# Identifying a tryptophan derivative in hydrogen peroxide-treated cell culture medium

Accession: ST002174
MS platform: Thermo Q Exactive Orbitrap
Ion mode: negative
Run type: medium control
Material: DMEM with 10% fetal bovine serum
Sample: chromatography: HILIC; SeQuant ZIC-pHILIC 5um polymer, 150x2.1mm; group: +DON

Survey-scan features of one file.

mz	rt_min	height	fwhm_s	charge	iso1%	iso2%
130.086	0.13	3.6e6	8	1	5	-
157.122	0.13	1.7e6	11	1	7	-
116.071	0.13	1.6e6	8	1	4	-
91.039	0.13	1.5e6	4	-	-	-
100.985	0.13	1.4e6	4	-	-	-
96.969	0.13	1.1e6	6	-	-	-
255.233	0.13	9.2e5	8	1	15	-
161.045	0.13	8.9e5	6	-	-	-
134.046	0.13	6.6e5	6	-	-	-
331.000	0.13	6.6e5	6	-	-	-
137.103	0.13	6.2e5	8	-	-	-
102.055	0.13	5.8e5	8	-	-	-
231.006	0.13	5.7e5	6	-	-	-
80.964	0.13	5.5e5	10	-	-	-
179.055	0.13	5.4e5	8	-	-	-
88.039	0.13	5.1e5	8	-	-	-
144.974	0.13	4.9e5	6	-	-	-
124.039	0.13	4.3e5	9	-	-	-
199.170	0.13	4.1e5	8	-	-	-
283.264	0.13	3.8e5	8	1	17	-
112.051	0.13	3.4e5	8	-	-	-
98.966	0.13	3.2e5	6	-	-	-
135.044	0.13	3.0e5	8	-	-	-
122.084	0.13	2.8e5	6	-	-	-
180.989	0.13	2.6e5	6	-	-	-
73.028	0.15	1.7e6	14	1	2	-
87.044	0.15	9.8e5	14	-	-	-
215.009	0.15	6.5e5	10	-	-	-
219.175	0.18	4.2e5	18	1	14	-
93.000	0.21	4.8e5	17	-	-	-
82.029	0.40	4.3e5	17	-	-	-
107.024	0.44	3.4e5	15	-	-	-
106.020	0.54	3.3e5	10	-	-	-
106.059	0.59	3.0e5	12	1	7	-
83.024	0.66	3.8e6	189	-	-	-
84.019	0.66	2.9e5	102	-	-	-
82.040	0.68	1.7e6	181	-	-	-
108.019	0.68	6.5e5	104	-	-	-
68.013	0.68	5.5e5	167	-	-	-
95.024	0.68	4.6e5	59	-	-	-
82.029	0.68	3.8e5	7	-	-	-
138.066	0.70	8.0e5	103	-	-	-
106.060	0.75	4.2e5	43	-	-	-
106.020	0.79	2.7e5	8	-	-	-
106.020	0.86	4.0e5	41	-	-	-
82.029	0.86	3.2e5	8	-	-	-
106.059	0.86	2.7e5	12	-	-	-
82.029	1.50	3.5e5	15	-	-	-
106.060	1.55	3.3e5	7	-	-	-
106.020	1.66	2.7e5	9	-	-	-
107.024	1.84	3.9e5	49	-	-	-
82.029	1.84	3.5e5	14	-	-	-
106.060	1.84	3.3e5	21	1	6	-
82.029	2.00	3.2e5	15	-	-	-
106.020	2.05	3.0e5	22	-	-	-
82.029	2.37	2.9e5	7	-	-	-
485.283	2.57	1.4e6	16	1	29	5
885.554	2.57	3.2e5	17	1	47	-
82.029	2.60	3.9e5	50	-	-	-
165.040	2.60	3.1e5	14	-	-	-
239.060	2.64	2.7e5	22	-	-	-
325.184	2.67	4.2e7	17	1	18	4
339.200	2.67	2.2e7	18	1	21	4
387.185	2.67	5.1e5	17	1	22	-
373.169	2.67	5.0e5	15	1	24	-
273.127	2.67	4.8e5	18	2	39	-
547.284	2.67	3.2e5	16	1	28	-
401.201	2.67	2.8e5	16	1	20	-
106.040	2.70	5.9e7	36	1	6	1
311.169	2.70	4.4e7	19	1	17	4
283.264	2.70	9.0e6	19	1	18	2
109.040	2.70	5.8e6	59	1	4	1
132.056	2.70	5.7e6	41	1	6	3
145.051	2.70	5.7e6	20	1	6	2
131.035	2.70	3.2e6	37	1	6	14
163.062	2.70	3.2e6	54	1	6	-
91.029	2.70	3.2e6	59	1	3	2
133.051	2.70	2.8e6	59	1	7	22
157.051	2.70	2.6e6	16	1	6	-
121.051	2.70	2.5e6	39	1	4	-
120.056	2.70	2.5e6	18	1	5	4
148.051	2.70	2.5e6	16	1	6	3
130.040	2.70	2.5e6	14	1	6	7
186.078	2.70	2.4e6	18	1	9	7
92.024	2.70	2.2e6	62	1	3	-
171.067	2.70	2.2e6	19	1	6	4
136.051	2.70	2.1e6	57	1	5	-
159.067	2.70	2.1e6	19	1	9	-
150.066	2.70	2.0e6	18	1	6	-
118.040	2.70	1.9e6	18	1	6	4
147.067	2.70	1.8e6	19	1	5	5
105.045	2.70	1.7e6	18	-	-	-
122.035	2.70	1.7e6	18	1	6	-
134.035	2.70	1.6e6	20	1	5	-
110.035	2.70	1.6e6	62	1	4	-
175.062	2.70	1.4e6	18	1	8	-
123.055	2.70	1.4e6	59	-	-	-
124.051	2.70	1.3e6	62	-	-	-
172.062	2.70	1.3e6	18	1	7	-
177.077	2.70	1.2e6	21	-	-	-
162.066	2.70	1.2e6	16	1	7	16
198.078	2.70	1.2e6	16	1	9	-
189.078	2.70	1.2e6	16	1	9	6
149.046	2.70	1.1e6	20	1	6	17
265.148	2.70	1.0e6	15	1	13	-
144.056	2.70	9.6e5	14	1	6	36
173.082	2.70	9.5e5	38	1	8	-
202.073	2.70	9.2e5	8	1	10	-
90.009	2.70	9.1e5	16	-	-	-
190.073	2.70	8.9e5	42	1	8	10
146.071	2.70	8.5e5	16	-	-	-
107.024	2.70	7.9e5	19	-	-	-
187.062	2.70	7.7e5	12	-	-	-
216.089	2.70	7.5e5	16	-	-	-
213.089	2.70	7.5e5	32	1	13	-
158.046	2.70	7.2e5	20	-	-	-
121.040	2.70	6.9e5	16	-	-	-
161.082	2.70	6.9e5	20	-	-	-
184.062	2.70	6.7e5	16	-	-	-
111.055	2.70	6.6e5	167	-	-	-
200.094	2.70	6.6e5	16	1	10	-
116.024	2.70	6.6e5	14	-	-	-
134.071	2.70	6.5e5	58	-	-	-
160.051	2.70	6.4e5	8	-	-	-
162.078	2.70	6.3e5	20	-	-	-
95.024	2.70	6.3e5	60	-	-	-
161.046	2.70	6.2e5	18	-	-	-
225.089	2.70	6.1e5	20	-	-	-
323.169	2.70	6.0e5	17	1	16	-
96.056	2.70	5.9e5	53	-	-	-
210.078	2.70	5.9e5	14	-	-	-
108.056	2.70	5.8e5	16	-	-	-
174.078	2.70	5.8e5	18	-	-	-
214.073	2.70	5.5e5	14	-	-	-
183.067	2.70	5.5e5	16	-	-	-
160.062	2.70	5.5e5	18	-	-	-
201.078	2.70	5.4e5	8	-	-	-
173.046	2.70	5.3e5	12	-	-	-
228.089	2.70	5.3e5	8	-	-	-
165.077	2.70	5.1e5	52	-	-	-
188.057	2.70	4.9e5	15	-	-	-
212.094	2.70	4.9e5	18	-	-	-
185.083	2.70	4.7e5	18	-	-	-
237.089	2.70	4.6e5	14	-	-	-
211.073	2.70	4.6e5	16	-	-	-
148.062	2.70	4.5e5	18	-	-	-
196.062	2.70	4.4e5	14	-	-	-
135.067	2.70	4.4e5	53	-	-	-
191.093	2.70	4.3e5	42	-	-	-
204.089	2.70	4.3e5	41	-	-	-
135.030	2.70	4.2e5	20	-	-	-
243.100	2.70	4.2e5	16	-	-	-
203.093	2.70	4.1e5	14	-	-	-
117.020	2.70	4.1e5	19	-	-	-
119.060	2.70	4.1e5	29	-	-	-
174.067	2.70	4.0e5	8	-	-	-
146.035	2.70	4.0e5	16	-	-	-
164.082	2.70	3.8e5	20	-	-	-
169.051	2.70	3.8e5	8	-	-	-
199.073	2.70	3.8e5	18	-	-	-
156.056	2.70	3.6e5	16	-	-	-
188.094	2.70	3.6e5	16	-	-	-
230.104	2.70	3.6e5	14	-	-	-
255.100	2.70	3.4e5	12	-	-	-
142.040	2.70	3.4e5	8	-	-	-
201.089	2.70	3.4e5	18	-	-	-
239.105	2.70	3.3e5	16	-	-	-
143.035	2.70	3.3e5	8	-	-	-
176.082	2.70	3.3e5	14	-	-	-
119.024	2.70	3.2e5	14	-	-	-
146.046	2.70	3.2e5	8	-	-	-
151.062	2.70	3.1e5	41	-	-	-
155.035	2.70	3.1e5	12	-	-	-
93.008	2.70	3.1e5	20	-	-	-
229.084	2.70	3.1e5	19	-	-	-
158.072	2.70	2.9e5	21	-	-	-
147.030	2.70	2.9e5	12	-	-	-
187.073	2.70	2.9e5	16	-	-	-
269.249	2.70	2.9e5	18	-	-	-
176.057	2.70	2.8e5	16	-	-	-
329.249	2.70	2.8e5	17	1	25	-
252.100	2.70	2.8e5	20	-	-	-
166.061	2.70	2.7e5	18	-	-	-
200.057	2.70	2.7e5	16	-	-	-
223.073	2.70	2.7e5	12	-	-	-
152.046	2.70	2.7e5	19	-	-	-
297.153	2.74	1.9e7	17	1	16	4
107.035	2.74	1.6e7	60	1	4	-
283.138	2.74	6.4e5	14	1	14	-
309.153	2.74	5.5e5	17	1	20	-
327.233	2.74	4.3e5	17	1	24	-
337.185	2.74	3.2e5	19	1	23	-
255.233	2.77	2.1e7	16	1	16	1
281.249	2.77	6.3e6	18	1	17	-
279.233	2.77	5.1e6	16	1	19	-
336.327	2.77	1.4e6	18	1	24	-
447.135	2.77	7.2e5	16	1	20	-
277.217	2.77	5.6e5	16	1	19	-
295.138	2.77	5.2e5	12	1	15	-
241.217	2.77	3.2e5	16	-	-	-
227.201	2.81	4.9e6	14	1	15	-
253.217	2.81	1.5e6	16	1	15	-
326.307	2.81	1.2e6	16	1	19	-
305.176	2.81	1.1e6	14	1	20	-
374.245	2.81	6.1e5	16	1	21	-
277.145	2.81	5.3e5	12	1	17	-
297.244	2.81	4.1e5	14	1	21	-
281.122	2.81	3.0e5	12	-	-	-
249.078	2.81	3.0e5	17	2	26	-
255.088	2.81	2.8e5	16	-	-	-
269.212	2.81	2.8e5	14	-	-	-
293.176	2.84	1.1e7	13	1	17	1
248.080	2.84	4.0e6	15	2	25	-
257.176	2.84	2.5e6	13	1	14	-
298.275	2.84	2.0e6	17	1	19	-
295.228	2.84	9.7e5	15	1	22	-
221.154	2.84	5.8e5	13	1	15	-
271.228	2.84	3.0e5	15	1	17	-
299.202	2.88	5.3e6	15	1	19	1
199.170	2.88	2.2e6	13	1	12	-
303.233	2.88	2.2e6	19	1	19	-
241.072	2.88	9.9e5	15	2	28	-
236.105	2.88	6.8e5	13	1	13	-
309.171	2.88	4.4e5	15	1	14	-
219.175	2.88	4.1e5	22	1	17	-
265.108	2.88	4.0e5	15	-	-	-
385.166	2.88	3.6e5	17	1	27	-
185.154	2.90	2.7e5	15	-	-	-
171.138	2.96	1.6e6	11	1	9	-
81.045	2.96	6.7e5	186	-	-	-
106.020	2.96	4.3e5	18	-	-	-
215.970	2.96	2.7e5	11	-	-	-
329.191	2.99	1.7e6	11	1	15	3
298.145	2.99	5.8e5	14	-	-	-
584.359	2.99	4.3e5	18	1	24	-
157.123	3.02	4.2e6	11	1	7	-
333.198	3.02	1.4e6	12	1	12	-
556.327	3.06	4.7e5	19	1	26	-
227.071	3.06	3.1e5	11	-	-	-
165.040	3.08	5.2e5	11	-	-	-
223.181	3.08	3.8e5	16	1	15	-
221.082	3.08	3.5e5	11	-	-	-
227.122	3.08	3.4e5	12	1	12	-
143.107	3.11	1.3e6	14	1	7	-
305.119	3.14	1.4e6	20	1	19	-
182.009	3.20	7.5e5	13	1	7	-
211.145	3.20	4.8e5	12	-	-	-
242.176	3.23	3.8e6	9	1	13	-
245.936	3.23	3.4e5	11	-	-	-
129.091	3.28	8.8e5	9	1	6	-
187.006	3.30	5.2e5	11	1	8	-
227.071	3.33	6.5e5	6	1	13	-
228.160	3.33	3.9e5	8	-	-	-
199.076	3.35	2.5e7	13	1	13	1
164.977	3.35	4.7e6	10	-	-	-
93.033	3.35	2.5e6	13	1	5	-
194.988	3.35	1.5e6	10	1	6	4
145.086	3.35	3.1e5	7	-	-	-
207.011	3.38	2.3e6	7	1	8	3
193.099	3.38	1.8e6	7	-	-	-
398.147	3.38	7.8e5	7	1	18	-
135.075	3.38	4.7e5	7	-	-	-
185.027	3.38	3.0e5	7	-	-	-
129.055	3.41	9.9e6	9	1	6	-
115.075	3.41	2.0e6	7	-	-	-
237.134	3.41	3.9e5	9	-	-	-
214.144	3.41	2.7e5	7	-	-	-
112.962	3.44	1.1e6	5	-	-	-
106.060	3.47	2.7e5	33	-	-	-
112.963	3.52	2.2e6	5	1	3	-
112.919	3.52	3.5e5	13	-	-	-
68.995	3.55	2.0e7	17	1	1	-
146.024	3.55	1.5e6	13	1	9	-
112.984	3.57	2.4e8	17	1	2	-
174.985	3.57	2.2e6	17	1	5	-
226.978	3.57	8.0e5	12	-	-	-
213.963	3.60	7.0e5	14	1	6	10
113.006	3.62	2.5e6	6	-	-	-
135.044	3.62	4.4e5	30	-	-	-
112.962	3.64	2.0e6	9	-	-	-
113.050	3.64	3.5e5	17	-	-	-
113.006	3.66	1.9e6	8	-	-	-
112.963	3.66	1.4e6	8	-	-	-
166.053	3.74	9.7e5	431	-	-	-
134.006	3.74	8.9e5	29	-	-	-
121.028	3.77	4.3e6	13	1	6	-
150.001	3.79	8.6e6	13	1	7	4
113.006	3.79	4.6e5	8	-	-	-
149.000	3.81	8.7e5	14	-	-	-
92.021	3.85	5.6e5	15	1	7	-
91.021	3.89	1.1e7	18	1	12	3
74.990	3.89	4.7e5	15	-	-	-
93.000	3.89	3.8e5	15	-	-	-
82.029	3.94	3.3e5	23	-	-	-
106.059	3.94	3.0e5	10	-	-	-
165.978	3.96	1.2e7	13	1	7	8
172.991	4.00	4.1e5	13	-	-	-
115.039	4.20	4.7e5	33	-	-	-
123.901	4.26	2.8e5	22	-	-	-
101.060	4.28	7.0e5	44	-	-	-
114.935	4.30	7.3e5	17	-	-	-
116.933	4.30	3.3e5	17	-	-	-
121.028	4.42	5.3e5	17	1	7	-
121.040	4.61	1.3e6	21	1	5	-
121.028	4.67	4.1e5	9	-	-	-
96.056	4.77	3.1e5	64	-	-	-
106.060	4.77	2.8e5	10	-	-	-
165.077	4.79	5.8e5	27	1	8	-
82.029	4.88	2.7e5	30	-	-	-
82.029	4.97	3.0e5	10	-	-	-
193.994	5.10	2.9e5	21	-	-	-
146.027	5.17	3.0e5	23	-	-	-
87.044	5.19	1.0e6	30	1	3	-
133.991	5.35	1.6e6	19	1	3	-
339.983	5.62	4.9e5	17	-	-	-
166.017	5.64	9.9e6	22	1	4	4
106.060	5.89	2.9e5	22	-	-	-
134.046	5.91	1.4e6	22	1	5	-
106.020	5.91	2.9e5	18	-	-	-
147.067	5.93	7.0e5	40	-	-	-
90.009	5.93	4.4e5	40	-	-	-
157.051	5.95	9.0e5	40	-	-	-
132.011	6.02	4.3e5	23	1	6	5
68.013	6.04	3.7e5	41	-	-	-
82.029	6.04	3.0e5	51	-	-	-
136.019	6.06	3.7e5	23	-	-	-
218.103	6.14	2.1e6	29	1	9	1
152.046	6.14	9.2e5	25	1	6	-
259.120	6.14	3.0e5	32	1	13	-
73.028	6.18	3.3e6	24	-	-	-
108.056	6.20	4.3e5	35	-	-	-
110.975	6.29	6.6e5	17	-	-	-
124.006	6.31	1.2e6	20	-	-	-
93.000	6.56	3.6e5	16	-	-	-
82.953	6.66	1.3e6	15	-	-	-
84.950	6.66	4.9e5	16	-	-	-
327.024	6.71	5.9e5	12	1	16	28
243.062	6.73	9.6e5	18	1	15	9
114.029	6.73	6.4e5	18	-	-	-
246.072	6.73	3.7e5	18	1	7	-
111.019	6.75	1.5e6	19	1	11	7
309.068	6.78	3.4e5	15	1	6	-
164.035	6.80	2.4e6	12	1	8	-
164.071	6.83	1.2e7	17	1	10	-
306.058	6.83	9.6e5	15	1	15	-
174.098	6.85	8.2e6	15	-	-	-
173.095	6.85	6.0e5	15	-	-	-
120.044	6.85	4.1e5	19	1	8	-
199.037	6.85	2.7e5	22	-	-	-
90.027	7.06	4.7e5	23	-	-	-
89.023	7.13	1.1e7	25	-	-	-
92.033	7.13	5.1e5	19	-	-	-
154.946	7.13	2.8e5	24	-	-	-
172.957	7.16	1.7e6	24	-	-	-
91.029	7.29	7.9e5	50	-	-	-
148.051	7.29	5.9e5	29	-	-	-
157.051	7.29	4.2e5	31	-	-	-
175.062	7.29	3.0e5	29	-	-	-
130.086	7.36	1.7e7	18	1	6	-
137.103	7.38	6.9e6	18	-	-	-
307.018	7.38	5.6e5	12	1	8	-
133.051	7.44	2.0e7	19	-	-	-
128.034	7.44	2.1e6	19	1	8	-
134.048	7.44	6.2e5	11	-	-	-
132.048	7.46	7.4e5	18	-	-	-
131.044	7.46	3.7e5	18	-	-	-
155.033	7.46	3.7e5	17	-	-	-
267.074	7.63	8.2e5	18	1	9	-
146.965	7.71	4.3e6	20	-	-	-
209.948	7.71	1.3e6	14	1	10	12
225.926	7.71	3.3e5	14	-	-	-
130.086	7.77	1.4e7	16	1	6	-
137.103	7.79	5.9e6	16	1	0	-
235.953	7.90	8.0e5	41	-	-	-
149.046	7.99	1.0e6	24	-	-	-
154.057	8.01	5.2e6	15	-	-	-
148.043	8.01	2.5e6	15	-	-	-
146.045	8.03	1.4e6	17	1	5	-
328.023	8.03	3.4e5	16	1	9	10
203.082	8.05	1.9e6	18	1	12	-
171.066	8.17	3.2e5	27	1	9	-
126.904	8.34	1.5e6	15	-	-	-
172.957	8.53	2.8e6	109	-	-	-
154.946	8.53	4.7e5	108	-	-	-
131.035	8.62	3.2e5	11	-	-	-
233.078	8.76	1.5e6	15	1	8	1
143.045	8.76	9.2e5	15	1	5	2
296.074	8.78	9.5e5	13	1	7	-
116.071	8.84	1.0e7	16	1	5	-
122.084	8.86	4.0e6	16	-	-	-
76.969	8.89	2.9e5	239	-	-	-
145.051	8.91	3.2e5	12	-	-	-
131.035	8.93	2.9e5	10	-	-	-
120.069	9.12	2.7e6	14	-	-	-
119.072	9.12	1.7e6	14	-	-	-
114.055	9.12	8.7e5	14	1	15	12
117.065	9.12	4.0e5	14	-	-	-
94.979	9.30	6.4e6	293	-	-	-
180.066	9.35	1.2e7	17	1	9	1
190.093	9.35	8.5e6	17	-	-	-
